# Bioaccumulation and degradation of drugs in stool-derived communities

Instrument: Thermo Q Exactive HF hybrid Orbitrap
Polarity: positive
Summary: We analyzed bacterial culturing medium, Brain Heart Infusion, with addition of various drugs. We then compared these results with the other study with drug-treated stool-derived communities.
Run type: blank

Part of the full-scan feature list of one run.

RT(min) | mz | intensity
3.44 | 154.0862 | 3.1e4
3.44 | 132.0963 | 9.9e4
3.44 | 214.1122 | 8.1e4
3.44 | 313.8889 | 6.8e4
3.44 | 157.9739 | 4.6e4
3.45 | 215.0163 | 1.7e5
3.45 | 153.0911 | 6.0e4
3.45 | 89.1158 | 5.2e4
3.45 | 165.1368 | 4.8e4
3.45 | 122.0602 | 3.8e4
3.45 | 190.1225 | 2.8e4
3.46 | 149.1172 | 6.2e4
3.46 | 344.9306 | 5.9e4
3.46 | 79.0253 | 5.3e4
3.46 | 213.0773 | 5.2e4
3.46 | 209.1537 | 5.1e4
3.46 | 79.0350 | 4.7e4
3.46 | 104.1072 | 3.9e4
3.46 | 177.1121 | 3.8e4
3.46 | 315.1496 | 3.7e4
3.46 | 140.9617 | 3.5e4
3.46 | 213.1236 | 3.4e4
3.46 | 82.0656 | 3.2e4
3.46 | 210.1701 | 5.3e4
3.46 | 181.1222 | 4.8e4
3.46 | 252.1808 | 4.7e4
3.46 | 105.0742 | 4.1e4
3.46 | 76.0762 | 3.8e4
3.46 | 392.2879 | 3.7e4
3.46 | 154.1225 | 3.1e4
3.47 | 392.8838 | 6.6e4
3.47 | 80.1314 | 4.0e4
3.47 | 198.2369 | 3.7e4
3.47 | 185.1536 | 3.4e4
3.48 | 181.1335 | 6.7e4
3.48 | 188.1070 | 5.0e4
3.48 | 229.9065 | 4.1e4
3.48 | 126.0915 | 3.9e4
3.48 | 61.0112 | 3.8e4
3.48 | 261.1099 | 3.4e4
3.48 | 276.8967 | 3.2e4
3.48 | 118.0688 | 5.1e4
3.48 | 151.0866 | 4.5e4
3.48 | 206.0668 | 3.9e4
3.48 | 60.0577 | 3.2e4
3.49 | 132.0960 | 9.8e4
3.49 | 132.1307 | 6.3e4
3.49 | 336.9229 | 6.2e4
3.49 | 143.9591 | 4.8e4
3.49 | 462.1467 | 4.4e4
3.49 | 232.1133 | 3.9e4
3.49 | 460.9627 | 3.7e4
3.50 | 221.1534 | 6.3e4
3.50 | 183.1129 | 6.1e4
3.50 | 178.0355 | 5.5e4
3.50 | 118.0916 | 5.5e4
3.50 | 268.1041 | 4.6e4
3.50 | 141.0658 | 4.2e4
3.50 | 111.0807 | 3.9e4
3.50 | 236.1492 | 3.6e4
3.50 | 227.1388 | 3.2e4
3.50 | 196.9418 | 2.9e4
3.50 | 198.1767 | 1.8e5
3.50 | 253.1798 | 7.2e4
3.50 | 120.0907 | 5.4e4
3.50 | 119.0852 | 4.7e4
3.50 | 252.0451 | 4.3e4
3.50 | 212.1647 | 4.1e4
3.50 | 139.0500 | 4.1e4
3.50 | 259.1476 | 3.2e4
3.51 | 182.9891 | 6.7e4
3.51 | 171.0764 | 4.5e4
3.51 | 160.0969 | 4.4e4
3.51 | 330.9158 | 4.2e4
3.51 | 288.9830 | 3.8e4
3.51 | 343.1539 | 3.4e4
3.52 | 165.1369 | 4.4e4
3.52 | 165.1023 | 4.2e4
3.52 | 332.9335 | 3.9e4
3.53 | 198.1765 | 1.8e5
3.53 | 199.1440 | 4.4e4
3.53 | 202.1438 | 3.9e4
3.53 | 196.1553 | 5.8e4
3.53 | 215.1179 | 4.7e4
3.53 | 214.1151 | 4.6e4
3.53 | 152.0707 | 3.9e4
3.53 | 327.8813 | 3.2e4
3.54 | 214.1053 | 2.0e5
3.54 | 140.1070 | 5.4e4
3.54 | 197.1675 | 4.8e4
3.54 | 126.0914 | 3.7e4
3.54 | 137.1073 | 3.5e4
3.54 | 249.2059 | 3.0e4
3.55 | 86.0605 | 5.9e5
3.55 | 214.1449 | 1.9e5
3.55 | 196.1802 | 1.5e5
3.55 | 179.1278 | 5.6e4
3.55 | 111.9686 | 4.6e4
3.55 | 172.1696 | 3.4e4
3.55 | 99.0444 | 3.2e4
3.55 | 91.0546 | 1.9e5
3.55 | 314.9409 | 1.7e5
3.55 | 132.0962 | 1.0e5
3.55 | 196.1868 | 5.5e4
3.55 | 426.7245 | 4.8e4
3.55 | 380.8870 | 4.5e4
3.55 | 171.1128 | 3.9e4
3.55 | 80.1315 | 3.8e4
3.55 | 135.0805 | 3.7e4
3.55 | 134.1089 | 3.3e4
3.56 | 318.8868 | 6.8e4
3.56 | 196.1840 | 6.5e4
3.56 | 143.9591 | 6.0e4
3.56 | 282.9105 | 4.8e4
3.56 | 123.0918 | 4.2e4
3.56 | 242.8730 | 4.1e4
3.56 | 148.1121 | 4.0e4
3.56 | 165.0911 | 4.0e4
3.56 | 251.0001 | 3.8e4
3.56 | 180.1020 | 3.0e4
3.56 | 279.1807 | 2.9e4
3.57 | 163.1409 | 6.4e4
3.57 | 276.8966 | 4.0e4
3.57 | 232.0267 | 3.9e4
3.57 | 157.9738 | 3.5e4
3.57 | 157.0972 | 3.2e4
3.57 | 153.0660 | 5.4e4
3.57 | 151.1117 | 4.5e4
3.57 | 250.1776 | 3.9e4
3.57 | 150.0628 | 3.4e4
3.58 | 84.0812 | 4.7e5
3.58 | 356.2797 | 5.7e4
3.58 | 204.1233 | 4.9e4
3.58 | 140.9618 | 4.2e4
3.58 | 396.9029 | 3.2e4
3.58 | 87.0557 | 3.0e4
3.59 | 198.1766 | 2.0e5
3.59 | 132.1081 | 1.0e5
3.59 | 212.1488 | 4.4e4
3.59 | 118.0689 | 4.2e4
3.59 | 154.9670 | 4.0e4
3.59 | 151.0616 | 3.9e4
3.59 | 245.0959 | 3.8e4
3.59 | 433.3313 | 3.2e4
3.59 | 86.1114 | 3.1e4
3.59 | 120.0480 | 2.4e4
3.59 | 197.1675 | 6.7e4
3.59 | 196.1555 | 5.6e4
3.59 | 74.0242 | 3.9e4
3.59 | 130.9665 | 3.8e4
3.59 | 252.1888 | 3.6e4
3.59 | 159.1208 | 3.3e4
3.60 | 119.0843 | 4.0e4
3.60 | 537.1663 | 2.7e4
3.61 | 198.1767 | 1.8e5
3.61 | 171.1016 | 4.8e4
3.61 | 344.9307 | 4.4e4
3.61 | 211.9618 | 3.4e4
3.62 | 559.5172 | 9.5e4
3.62 | 158.9488 | 4.3e4
3.62 | 173.1286 | 4.2e4
3.62 | 227.2197 | 3.9e4
3.62 | 214.1486 | 1.6e5
3.62 | 664.4571 | 8.7e4
3.62 | 197.1673 | 6.3e4
3.62 | 219.1573 | 5.1e4
3.62 | 236.1126 | 4.0e4
3.62 | 60.0574 | 3.7e4
3.62 | 154.0864 | 3.5e4
3.63 | 537.5356 | 5.3e5
3.63 | 163.1298 | 1.1e5
3.63 | 160.9645 | 4.6e4
3.63 | 169.0860 | 4.0e4
3.63 | 181.1222 | 3.5e4
3.64 | 113.0600 | 3.1e4
3.64 | 196.1551 | 5.7e4
3.64 | 183.1016 | 4.5e4
3.64 | 133.0794 | 4.4e4
3.64 | 130.9665 | 4.0e4
3.64 | 124.0759 | 3.6e4
3.64 | 447.3471 | 3.1e4
3.64 | 141.0035 | 2.9e4
3.64 | 311.1850 | 2.7e4
3.65 | 560.5204 | 4.0e4
3.65 | 380.8871 | 2.7e4
3.66 | 588.5514 | 6.0e4
3.66 | 123.1000 | 4.9e4
3.66 | 141.0659 | 4.3e4
3.66 | 165.1022 | 3.9e4
3.66 | 194.1604 | 3.4e4
3.66 | 104.1073 | 3.1e4
3.66 | 680.4807 | 2.9e5
3.66 | 196.1547 | 5.6e4
3.66 | 236.9386 | 4.8e4
3.66 | 105.0742 | 4.6e4
3.66 | 184.0030 | 4.0e4
3.66 | 326.2539 | 3.8e4
3.66 | 236.1494 | 3.7e4
3.66 | 112.0396 | 3.4e4
3.67 | 196.1212 | 5.7e4
